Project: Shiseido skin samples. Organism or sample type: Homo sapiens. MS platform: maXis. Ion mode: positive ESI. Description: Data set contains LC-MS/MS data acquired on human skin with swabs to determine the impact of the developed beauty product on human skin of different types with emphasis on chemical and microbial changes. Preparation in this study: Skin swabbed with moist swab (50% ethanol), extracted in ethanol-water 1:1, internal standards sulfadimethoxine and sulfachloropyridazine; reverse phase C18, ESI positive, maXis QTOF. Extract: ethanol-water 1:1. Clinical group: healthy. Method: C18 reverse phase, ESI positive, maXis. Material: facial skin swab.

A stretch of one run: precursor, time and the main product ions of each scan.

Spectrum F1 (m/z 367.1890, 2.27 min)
strong (>30%): 365.1580
medium (5-30%): 193.0665 321.1809 351.1563 367.1867
weak (<5%): 163.0887 263.1089 349.1694

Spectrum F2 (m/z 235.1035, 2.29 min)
strong (>30%): 182.0709 235.1029
medium (5-30%): 123.1151 138.0472 145.0492 147.0523 160.0638 167.0634 189.0766 204.0818 213.0924 216.0022 224.0963
weak (<5%): 182.1756

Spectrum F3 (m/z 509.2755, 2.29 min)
strong (>30%): 183.0785
medium (5-30%): 346.1752
weak (<5%): 161.0641 184.0798 346.6775

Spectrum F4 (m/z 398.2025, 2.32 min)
strong (>30%): 235.1014 327.2016 365.1493
medium (5-30%): 101.0596 133.0853 145.0886 160.0578 167.0655 183.0799 233.1430 251.0882 251.1454 277.0970 339.1910

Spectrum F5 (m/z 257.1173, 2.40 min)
strong (>30%): 257.1149
medium (5-30%): 160.0562 182.0695 204.0825 235.1029
weak (<5%): 145.0516 154.0524 167.0662 176.0683 183.0769 189.0768 213.0899 219.0533 237.0646

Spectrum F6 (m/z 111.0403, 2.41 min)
strong (>30%): 83.0007 96.0107 97.0275 99.0098

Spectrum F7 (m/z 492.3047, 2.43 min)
strong (>30%): 395.1864 475.2771
medium (5-30%): 133.0885 193.0626 213.1079 372.2306 391.0948 396.1908 397.1996 413.2021 416.2028 431.2418 476.2778 480.2672

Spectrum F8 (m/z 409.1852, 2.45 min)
strong (>30%): 409.1841
weak (<5%): 124.0412 189.0498 233.0715 327.1810 346.1974 347.1433 365.1624 366.8706 407.2239

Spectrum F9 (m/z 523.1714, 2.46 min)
strong (>30%): 409.1748 523.1683
medium (5-30%): 207.0548 233.0728 251.0798 277.0914 278.0948 365.1461 410.1755 431.1567 520.3204
weak (<5%): 259.0833 303.1155 483.2106

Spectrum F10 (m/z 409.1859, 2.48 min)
strong (>30%): 409.1820
weak (<5%): 221.1273 227.0489 277.0911 312.0727 326.0821 349.0732 349.1897 372.1434 374.0851 374.1221 380.0223 388.9770 407.1934

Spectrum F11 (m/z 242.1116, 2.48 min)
strong (>30%): 242.1104
medium (5-30%): 189.0814 198.0822 220.0950
weak (<5%): 152.0665 167.0683 175.0265 176.0736 191.0813 192.0392 197.0860 207.0532 219.0553 233.0821

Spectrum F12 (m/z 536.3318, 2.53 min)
strong (>30%): 519.3007 520.3020
medium (5-30%): 133.0878 145.0836 177.1200 251.1454 467.2499 489.2273 521.3120 536.3292
weak (<5%): 101.0623 163.0982 189.1136 479.2511

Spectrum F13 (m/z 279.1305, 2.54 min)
strong (>30%): 279.1276
medium (5-30%): 167.0661 182.0682 189.0831 204.0834 226.0961
weak (<5%): 181.0409 193.8962 205.0905 207.0497 208.0568 219.0083 219.0485 257.1114

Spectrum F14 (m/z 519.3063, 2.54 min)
strong (>30%): 519.3039
medium (5-30%): 89.0550 99.0448 101.0607 133.0845 145.0881 163.0974 189.1132 207.1273 251.1468 395.4861 466.1443 498.4880 507.4997

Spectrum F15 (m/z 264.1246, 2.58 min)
strong (>30%): 264.1242
medium (5-30%): 220.0948 233.0998 242.1090
weak (<5%): 167.0656 170.0602 171.0488 185.0610 196.0799 198.0837 211.0915 216.9705 238.8851 243.1107

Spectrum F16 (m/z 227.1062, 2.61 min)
strong (>30%): 227.1054
medium (5-30%): 139.0516 161.0660 183.0780 205.0904 207.0614
weak (<5%): 110.0384 189.0399 191.1444 191.9498 197.0277 200.1231 208.9504 209.0860

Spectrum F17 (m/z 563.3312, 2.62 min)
strong (>30%): 563.3311
medium (5-30%): 89.0601 133.0855 145.0865 189.1106 207.1233 339.1998 561.1591 561.2737
weak (<5%): 177.1133 179.0309 357.2086 481.9143 519.3088

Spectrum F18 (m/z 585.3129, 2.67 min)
strong (>30%): 585.3136
medium (5-30%): 130.1573 181.0447 221.0716 241.1256 377.2206 384.0806 432.8499 497.2456 503.3021 509.9886 524.2667
weak (<5%): 189.0852 204.0872

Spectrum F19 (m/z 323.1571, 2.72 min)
strong (>30%): 323.1544
medium (5-30%): 167.0645 189.0784 202.1047 226.0977 233.1038 248.1076 255.1142 270.1219 277.1001 279.1232 321.1197
weak (<5%): 181.0191 211.0886

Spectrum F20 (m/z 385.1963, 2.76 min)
strong (>30%): 385.1958
medium (5-30%): 89.0597 103.0766 133.0848 203.0941 243.0810 254.1494 323.1532 323.2293 346.8902 364.6541 382.6872 383.2282 383.6907

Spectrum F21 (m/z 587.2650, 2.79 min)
strong (>30%): 541.2549 542.2584
medium (5-30%): 233.0671 277.0984 303.1079 321.1260 543.2673
weak (<5%): 251.0813 293.1152 347.1381 453.1994 497.2264 587.2694

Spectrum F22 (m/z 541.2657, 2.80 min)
strong (>30%): 541.2633
medium (5-30%): 539.2668
weak (<5%): 177.9828 300.8955 341.9341 345.3276 428.8465 436.0257 437.2932 487.7916 494.0844 499.0004 521.8403 539.3354

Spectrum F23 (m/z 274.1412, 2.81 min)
strong (>30%): 84.9360 111.0451 132.0570 163.0616 167.0602 189.0388 193.0458 194.0359 219.0774 229.0148 251.1189 252.9713 257.9664 272.1361

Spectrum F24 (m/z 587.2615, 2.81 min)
strong (>30%): 541.2528
medium (5-30%): 181.0550 183.0428 189.0398 233.0683 260.0860 277.0972 413.1297 466.7031 512.1564 542.2529 543.2431 567.0255 587.2565

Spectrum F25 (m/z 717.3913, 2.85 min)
strong (>30%): 717.3907
weak (<5%): 399.8490 444.7242 467.8619 476.4596 480.9682 499.2772 525.0228 556.5035 584.5096 584.6434 602.3110 715.3533 715.3809

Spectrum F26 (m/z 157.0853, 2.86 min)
strong (>30%): 95.0868 157.0826
medium (5-30%): 121.1000 123.0753 141.0942

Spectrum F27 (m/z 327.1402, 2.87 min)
strong (>30%): 304.1360
medium (5-30%): 179.9933 189.0474 207.0571 208.0598 233.0703 234.0759 251.0788 267.0918 268.0869 277.0969 305.1429 321.1448 327.1418

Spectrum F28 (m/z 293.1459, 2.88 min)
strong (>30%): 293.1454
medium (5-30%): 233.0682 271.1297 277.0965
weak (<5%): 174.0732 183.0760 189.0463 205.0904 218.0980 227.1099 240.1115 249.1164 251.0815 285.1650

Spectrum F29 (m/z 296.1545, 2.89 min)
strong (>30%): 296.1523
medium (5-30%): 273.1310 294.1413
weak (<5%): 89.0600 90.0639 147.0261 216.1219 233.0711 234.0992 237.0583 249.1061 272.1296 286.1592 291.2019

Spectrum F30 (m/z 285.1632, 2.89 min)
strong (>30%): 89.0588 133.0869 177.1152
medium (5-30%): 90.0622 129.0542 134.0923 135.0889 154.0703 230.9290 239.1472 261.1242 263.0792 265.1524 283.1750

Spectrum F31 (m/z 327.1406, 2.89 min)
strong (>30%): 304.1358
medium (5-30%): 95.0819 133.0877 189.0415 233.0710 233.1070 247.0848 254.1429 277.1062 287.0086 305.0950 312.0897 321.1220 325.1805

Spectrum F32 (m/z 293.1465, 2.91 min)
strong (>30%): 293.1447
medium (5-30%): 155.1010 157.0444 158.1147 202.1040 223.0919 232.0693 233.0710 237.0990 251.0451 266.9452 270.0297 271.1285 285.1627

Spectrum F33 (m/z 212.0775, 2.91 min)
strong (>30%): 100.9909 105.0313 128.9886 149.0584 165.0155 173.0012 183.0242 190.0307 194.9389 194.9891 201.0739 206.0381 208.1321 210.0712

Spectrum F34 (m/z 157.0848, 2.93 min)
strong (>30%): 157.0830
medium (5-30%): 84.9608 123.0824 134.0208
weak (<5%): 95.0851 95.1034 110.0711 116.9837 120.9841 133.9757 141.0882

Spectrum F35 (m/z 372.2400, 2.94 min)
strong (>30%): 372.2375
medium (5-30%): 96.0885 133.0894 158.1199 214.1148 217.1086 238.1110 266.0811 311.1676 312.2130 347.1476 350.2044 354.1915 370.1826

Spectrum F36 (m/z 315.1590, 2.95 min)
strong (>30%): 315.1569
medium (5-30%): 89.0599 233.0689 277.0969 293.1430
weak (<5%): 133.0867 166.0897 189.0435 207.0542 218.1017 240.1084 251.0856 271.1303 307.1730

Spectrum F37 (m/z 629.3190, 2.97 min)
strong (>30%): 629.3143
medium (5-30%): 627.3226
weak (<5%): 128.0695 189.0374 236.0548 268.0541 285.1300 318.1746 326.0586 329.1041 357.9574 526.2840 569.3128 626.2493

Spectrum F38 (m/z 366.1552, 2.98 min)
strong (>30%): 366.1531
medium (5-30%): 258.1163 276.1204 294.1298 308.2232 350.1237
weak (<5%): 232.1306 254.1414 277.1202 286.1043 295.1348 304.1207 322.1262 348.1371

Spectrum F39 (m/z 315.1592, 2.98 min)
strong (>30%): 315.1605
medium (5-30%): 89.0600 124.0780 156.1356 177.1160 196.0873 219.0968 222.1429 233.0748 267.0873 277.0952 286.1390 293.1482 299.1447

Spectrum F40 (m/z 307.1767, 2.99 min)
strong (>30%): 305.1538
medium (5-30%): 89.0611 98.9725 107.0704 177.1148 181.0447 194.0905 211.0287 211.0971 250.0977 273.1263 285.1777 289.0961 305.1051

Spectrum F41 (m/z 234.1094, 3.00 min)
strong (>30%): 211.1049 234.1063
medium (5-30%): 95.0836 144.0447 189.0498 202.0963 207.0003 207.0368 211.9550 212.1024 216.9382 219.0869 225.1021 225.1985

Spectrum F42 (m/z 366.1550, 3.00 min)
strong (>30%): 101.0594 315.1623 337.1733 366.1561
medium (5-30%): 107.0732 175.1344 198.0772 209.8669 277.0888 321.1205 337.6711 342.0827 352.1706 364.1719

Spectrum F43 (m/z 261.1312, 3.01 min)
strong (>30%): 261.1306
medium (5-30%): 224.0282 236.1128 246.1178 247.1096
weak (<5%): 140.1060 158.1122 171.1301 206.0159 207.9049 220.1011 227.1251 232.0560 233.0651

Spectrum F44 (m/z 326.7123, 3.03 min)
strong (>30%): 89.0602 133.0870 177.1112
medium (5-30%): 131.0738 144.0777 155.0996 175.0964 188.1006 199.1227 221.1371 283.1794 296.1902 297.0963 318.1987

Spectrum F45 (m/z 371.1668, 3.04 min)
strong (>30%): 348.1600
medium (5-30%): 181.0384 207.0550 233.0686 251.0803 277.0956 321.1217 326.1522 337.1718 348.6630 369.3029
weak (<5%): 133.0829 317.1612 349.1785

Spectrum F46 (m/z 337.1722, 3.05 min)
strong (>30%): 95.0839 175.0939 177.1120 207.0532 240.1131 266.8843 277.0936 278.9474 288.1041 315.1589 315.6577 327.6890 329.1772 330.6718

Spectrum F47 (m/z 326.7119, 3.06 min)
strong (>30%): 133.0846 157.0882 178.1247 196.0921 207.0252 214.1083 222.0782 237.0877 256.1137 256.8320 263.0732 286.9228 291.0977 311.1370

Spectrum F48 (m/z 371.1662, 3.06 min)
strong (>30%): 157.0877 254.1377 255.1425
medium (5-30%): 114.0575 133.0830 155.1023 214.1099 233.0702 236.9763 294.1628 337.1694 337.6735 348.1583 348.6794

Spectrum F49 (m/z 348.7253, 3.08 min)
strong (>30%): 89.0600 133.0858 177.1129 221.1388
medium (5-30%): 144.0771 166.0902 188.1045 199.1263 232.1304 243.1520 283.1761 327.2007 340.2115 340.7096

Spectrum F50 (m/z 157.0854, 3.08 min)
strong (>30%): 157.0826
medium (5-30%): 95.0872 102.9747 123.0881

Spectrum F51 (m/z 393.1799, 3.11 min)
strong (>30%): 370.1758
medium (5-30%): 207.0528 233.0732 251.0786 277.0964 303.1114 321.1151 326.1447 359.1812 359.6877 365.1466 370.6742 391.2571 393.1784

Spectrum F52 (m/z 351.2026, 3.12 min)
strong (>30%): 89.0600 133.0857 221.1368 283.1750 311.1552
medium (5-30%): 134.0911 177.1105 199.0959 202.1133 265.1526 309.0479 349.0467 349.1892 351.2044

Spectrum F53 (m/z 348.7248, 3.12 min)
strong (>30%): 89.0576 133.0852 177.1119 233.9037 269.1051
medium (5-30%): 107.0605 131.0741 134.1029 179.0409 193.1348 219.1814 229.0381 279.0950 300.9297

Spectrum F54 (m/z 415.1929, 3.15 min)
strong (>30%): 392.1866 392.6882
medium (5-30%): 189.0434 207.0558 233.0689 251.0827 277.0984 348.1579 370.1794 381.1978 381.6967 382.1982 393.1888
weak (<5%): 303.1135

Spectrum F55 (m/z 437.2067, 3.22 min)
strong (>30%): 233.0701 251.0809 403.2101 414.2018 414.7052
medium (5-30%): 196.0835 207.0524 277.0991 321.1237 392.1866 392.6929 403.7093 404.2125 415.2026

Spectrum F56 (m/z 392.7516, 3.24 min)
strong (>30%): 89.0595 133.0877 177.1119 221.1338 234.1478 283.1730 309.1985
medium (5-30%): 101.0663 107.0703 144.0800 155.0971 177.1449 232.1312 291.8107

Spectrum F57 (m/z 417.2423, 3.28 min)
strong (>30%): 89.0600 133.0865 177.1126
medium (5-30%): 134.0894 166.0913 175.0970 188.1035 210.1163 221.1384 232.1309 254.1411 283.1755 327.2029 417.2380

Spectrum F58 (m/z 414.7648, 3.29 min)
strong (>30%): 89.0604 133.0861 177.1134
medium (5-30%): 117.0950 134.0887 144.0758 166.0890 188.1054 199.1269 221.1403 239.1489 283.1773 353.2174 406.2504

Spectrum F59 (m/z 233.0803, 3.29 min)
strong (>30%): 233.0779
medium (5-30%): 111.0838 191.9422 205.0329

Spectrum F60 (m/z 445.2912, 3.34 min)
strong (>30%): 89.0857 133.1220 177.1556 188.1535 210.1680 221.2010 233.1308 254.2107 425.3355 428.3757 436.8832 439.3723
medium (5-30%): 207.1088 284.2138

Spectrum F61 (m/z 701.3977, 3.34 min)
strong (>30%): 343.2017 383.8807 447.4092 462.8821 469.3685 507.3483 546.3329 685.2562 699.5482
medium (5-30%): 189.0953 233.1260 234.1283 313.2017 560.2954

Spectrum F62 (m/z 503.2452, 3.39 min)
strong (>30%): 89.0832 133.1215 177.1595 193.1177 484.3997 494.4040 494.9032
medium (5-30%): 87.0682 111.0758 221.1963 307.2113 484.8923 495.4013 500.3867

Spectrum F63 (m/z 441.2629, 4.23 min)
strong (>30%): 103.0775 117.0942 133.1279 147.1007 162.1099 180.1032 187.1163 217.1269 224.1244 261.1313 438.7423 439.2845
medium (5-30%): 131.0806 292.1393

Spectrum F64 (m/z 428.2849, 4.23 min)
strong (>30%): 90.0633 103.0754 121.0834 131.1041 147.1015 148.1019 160.0456 175.1360 199.1066 209.1140 224.1641 234.1044 412.3929 426.7568

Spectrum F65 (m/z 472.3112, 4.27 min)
strong (>30%): 89.0595 103.0755 133.0856 147.1021 177.1129
medium (5-30%): 111.0730 117.0894 129.0919 161.1170 173.0938 175.0912 221.1422 470.2953 470.7841

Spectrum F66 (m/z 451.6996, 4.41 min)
strong (>30%): 440.1891 440.6890
medium (5-30%): 204.9994 232.9975 251.0059 293.0172 349.0074 367.0182 409.0269 431.1839 431.6821 441.1889 448.7622 449.2680

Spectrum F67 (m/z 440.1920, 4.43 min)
strong (>30%): 440.1902
medium (5-30%): 103.0754 186.9911 189.1637 214.9884 232.9988 251.0055 275.0060 293.0223 311.0294 349.0060 367.0143 431.1847 431.6805

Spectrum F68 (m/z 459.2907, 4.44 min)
strong (>30%): 103.0759 117.0911 133.0860 147.1008 177.1113
medium (5-30%): 89.0605 101.0571 124.0818 134.0890 161.1173 191.1269 205.1510 235.1506 253.1639

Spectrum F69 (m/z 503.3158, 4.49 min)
strong (>30%): 89.0598 103.0766 117.0907 133.0856 147.1035 161.1180 177.1103
medium (5-30%): 104.0790 131.0735 175.1068 191.1268 199.0955 235.1540 251.0801

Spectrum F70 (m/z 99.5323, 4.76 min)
strong (>30%): 79.0155 88.0223 90.0087 97.0309

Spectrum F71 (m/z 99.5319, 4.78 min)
strong (>30%): 80.9907 87.0031 88.0212 91.0232 96.0082
medium (5-30%): 79.0341

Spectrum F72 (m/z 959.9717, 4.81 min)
strong (>30%): 959.9633
medium (5-30%): 172.9378 182.0905 191.1276 244.0622 726.1483 763.2242 807.7034 837.0651 850.6510 859.6767 861.8463 871.1910 957.9671

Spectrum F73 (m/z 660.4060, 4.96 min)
strong (>30%): 658.4149 660.4020
medium (5-30%): 103.0769 133.0894 177.1125 243.1261 351.2086 359.2053 476.3175 542.0232 598.3042 633.7107 652.7265 657.9183

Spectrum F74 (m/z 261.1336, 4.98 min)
strong (>30%): 261.1327
medium (5-30%): 244.9755 259.1318
weak (<5%): 85.1035 233.0685 239.9935 242.9617 245.0916

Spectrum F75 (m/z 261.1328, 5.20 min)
strong (>30%): 261.1317
medium (5-30%): 219.1047 227.1655 248.1174

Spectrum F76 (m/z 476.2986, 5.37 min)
strong (>30%): 476.2945
medium (5-30%): 103.0750 117.0910 131.1068 133.0880 147.1010 165.1046 473.2894 473.7857 473.8264
weak (<5%): 118.0985 161.1225 403.2343 474.2896

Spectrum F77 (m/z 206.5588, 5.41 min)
strong (>30%): 105.0314 178.1019
medium (5-30%): 160.9908 168.0087 179.0026 183.1749 191.0318 195.0498 200.9830 204.0487
weak (<5%): 197.0139

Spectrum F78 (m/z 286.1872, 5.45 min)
strong (>30%): 93.0700 183.1801 214.9170 243.0442 250.1138 258.1916 266.9543 269.3036 270.1842 279.9032
medium (5-30%): 110.1059 207.0765

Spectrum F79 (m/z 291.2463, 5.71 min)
strong (>30%): 161.1432 291.2457
medium (5-30%): 141.0035 141.1053 151.0976 229.9323 231.2095 232.1751 232.2047 248.2335 250.9480 261.9112 266.9436 267.0061

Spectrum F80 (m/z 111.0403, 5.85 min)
strong (>30%): 88.0221 97.0259
medium (5-30%): 97.0632

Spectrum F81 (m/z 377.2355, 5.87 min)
strong (>30%): 148.0607 284.1870 334.2036 352.2122 370.2266 377.2308
medium (5-30%): 95.0845 170.0450 206.0219 211.2043 285.1749 313.3489 316.1901 328.2147

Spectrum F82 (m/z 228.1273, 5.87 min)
strong (>30%): 81.0673 158.0178 176.0195 204.0172 204.0756 205.0109 222.0300 226.1229
medium (5-30%): 109.0985 123.1316 207.0708 208.0431 208.0987 216.0208

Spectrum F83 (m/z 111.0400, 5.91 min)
strong (>30%): 87.0051 88.0218 93.8649 96.0105
medium (5-30%): 97.0295

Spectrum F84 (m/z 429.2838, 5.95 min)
strong (>30%): 405.1606 429.2813
medium (5-30%): 103.0751 134.0906 135.1194 202.0855 351.1262 388.1753 411.2641 423.1748 423.2314 425.1678 427.1658 427.2751

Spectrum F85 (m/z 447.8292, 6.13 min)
strong (>30%): 286.2391 342.1966
medium (5-30%): 76.0411 211.2067 280.1976 287.2409 298.2054 316.2123 324.1806 343.1984 360.2013 361.2081
weak (<5%): 255.2236 317.2192

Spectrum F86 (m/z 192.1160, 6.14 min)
strong (>30%): 150.0071 168.0187
medium (5-30%): 85.1106 95.0900 114.9839 123.1155 124.1220 131.9961 133.0455 151.1405 169.0163 170.0217 174.9744 175.0587

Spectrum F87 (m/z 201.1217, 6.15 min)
strong (>30%): 148.9730 150.0113 168.0187 181.1031 201.1215
medium (5-30%): 113.9849 131.9965 141.9370 149.0098 154.9525 161.0714 164.9657 168.9596 174.1808

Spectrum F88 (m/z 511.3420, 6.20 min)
strong (>30%): 493.3250 511.3394
medium (5-30%): 494.3315 498.4878 507.5097 507.9870
weak (<5%): 133.0853 189.0477 211.1263 232.1376 362.1985 489.4758 499.7946 500.3197

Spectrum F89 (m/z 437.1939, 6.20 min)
strong (>30%): 419.1776 437.1888
medium (5-30%): 117.0906 365.1448 371.1583 383.1551 401.1635 401.1985 402.1707 420.1814 421.1819
weak (<5%): 240.9859 258.1915 349.2345

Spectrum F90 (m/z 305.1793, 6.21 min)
strong (>30%): 97.9892 271.1637 294.1882 302.6794 303.1422 303.1798
medium (5-30%): 119.0809 119.9917 163.1025 215.1160 259.1677 262.1677 275.1637 294.1237

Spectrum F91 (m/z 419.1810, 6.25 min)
strong (>30%): 419.1782
medium (5-30%): 135.1196 227.2093 258.9919 276.9998 293.2495 305.0563 314.1896 341.8711 365.1510 367.1468 383.1677 401.1647 410.1813
